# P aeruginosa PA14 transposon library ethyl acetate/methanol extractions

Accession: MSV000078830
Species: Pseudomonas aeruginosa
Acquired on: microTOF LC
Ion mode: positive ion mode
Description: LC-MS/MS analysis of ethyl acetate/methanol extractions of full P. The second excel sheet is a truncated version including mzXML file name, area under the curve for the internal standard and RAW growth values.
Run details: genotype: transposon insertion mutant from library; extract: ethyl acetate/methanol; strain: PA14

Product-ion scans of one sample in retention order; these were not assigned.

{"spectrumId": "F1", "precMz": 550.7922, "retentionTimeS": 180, "masses": [70.0643,136.0770,155.0807,183.1489,213.0857,217.1325,229.1565,230.1137,235.1432,240.1716,245.1281,252.1327,337.2201,365.2210], "heights": [0.096,0.230,0.363,0.358,0.315,0.249,0.106,1.000,0.129,0.149,0.135,0.156,0.352,0.097]}

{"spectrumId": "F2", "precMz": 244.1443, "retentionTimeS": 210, "masses": [98.0618,113.9656,116.0436,130.0663,158.0639,159.0670,160.0748,162.0571,172.0755,173.0787,176.0675,183.0722,186.0858,187.0583], "heights": [0.128,0.124,0.132,0.156,0.172,1.000,0.196,0.264,0.560,0.136,0.316,0.312,0.140,0.188]}

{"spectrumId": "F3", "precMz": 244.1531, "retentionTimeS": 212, "masses": [156.0837,158.0560,159.0675,160.0697,172.0742,173.0786,184.0761,185.0830,197.0774,208.1037,212.1092,213.1130,224.0722,242.1608], "heights": [0.107,0.132,1.000,0.175,0.400,0.193,0.700,0.132,0.104,0.104,0.350,0.093,0.089,0.089]}

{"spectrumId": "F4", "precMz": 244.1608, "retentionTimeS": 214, "masses": [120.0392,145.0419,158.0610,159.0683,162.0565,166.0651,172.0760,175.0548,178.0359,184.0770,185.0783,186.0490,198.0898,213.1129], "heights": [0.213,0.195,0.325,1.000,0.172,0.213,0.462,0.160,0.166,0.918,0.385,0.385,0.213,0.266]}

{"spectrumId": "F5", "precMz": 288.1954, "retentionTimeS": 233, "masses": [158.0538,159.0667,160.0719,161.0764,162.0541,172.0774,176.0685,184.0722,198.0928,200.1047,270.1868,271.1788,286.1792,288.1968], "heights": [0.094,0.373,0.104,0.090,0.166,0.125,0.079,0.252,0.154,0.084,0.370,0.079,0.329,1.000]}

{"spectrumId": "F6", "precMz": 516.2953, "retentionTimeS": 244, "masses": [159.0680,186.1028,224.2247,227.1069,260.1647,300.0901,301.0806,344.1145,383.1814,409.2618,439.2304,466.2440,481.2773,499.3032], "heights": [0.049,0.051,0.055,0.055,1.000,0.056,0.076,0.053,0.151,0.051,0.053,0.053,0.079,0.144]}

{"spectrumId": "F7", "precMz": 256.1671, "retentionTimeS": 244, "masses": [146.0539,147.0626,159.0654,160.0745,171.0633,172.0790,174.0945,175.0378,183.0632,184.0716,186.0854,194.0554,201.0973,256.1686], "heights": [0.216,0.161,1.000,0.118,0.224,0.216,0.137,0.129,0.137,0.271,0.263,0.118,0.114,0.208]}

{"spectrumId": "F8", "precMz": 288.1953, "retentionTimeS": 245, "masses": [159.0658,160.0705,162.0546,172.0762,175.0659,183.0649,184.0734,186.0847,188.0704,198.0896,199.0867,270.1816,286.1790,288.1940], "heights": [0.566,0.079,0.214,0.209,0.078,0.083,0.209,0.108,0.070,0.231,0.084,0.073,0.263,1.000]}

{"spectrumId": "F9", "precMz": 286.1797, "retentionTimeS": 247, "masses": [146.0581,158.0568,159.0675,160.0771,162.0534,172.0764,175.0592,183.0669,184.0742,185.0779,186.0879,198.0903,200.0683,286.1796], "heights": [0.191,0.165,0.748,0.124,0.142,0.310,0.192,0.199,0.479,0.157,0.344,0.473,0.154,1.000]}

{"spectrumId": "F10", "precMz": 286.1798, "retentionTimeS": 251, "masses": [158.0603,159.0667,160.0715,162.0538,172.0755,174.0541,175.0629,183.0690,184.0758,186.0790,198.0924,199.0960,212.1079,286.1806], "heights": [0.224,0.609,0.095,0.188,0.265,0.154,0.241,0.114,0.550,0.178,0.466,0.114,0.136,1.000]}

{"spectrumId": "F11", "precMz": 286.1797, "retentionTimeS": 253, "masses": [146.0594,158.0585,159.0662,162.0529,172.0766,175.0624,176.0700,184.0750,185.0824,186.0863,198.0922,199.0941,212.1089,286.1800], "heights": [0.116,0.220,0.549,0.133,0.125,0.098,0.094,0.503,0.123,0.131,0.421,0.174,0.100,1.000]}

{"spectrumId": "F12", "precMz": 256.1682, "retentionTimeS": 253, "masses": [132.0802,146.0599,147.0679,159.0686,172.0860,173.0869,175.0625,184.0713,185.0783,186.0625,187.0520,188.0674,196.0586,256.1674], "heights": [0.236,0.929,0.465,0.960,0.283,0.417,0.874,0.638,0.559,0.543,0.346,0.457,0.276,1.000]}
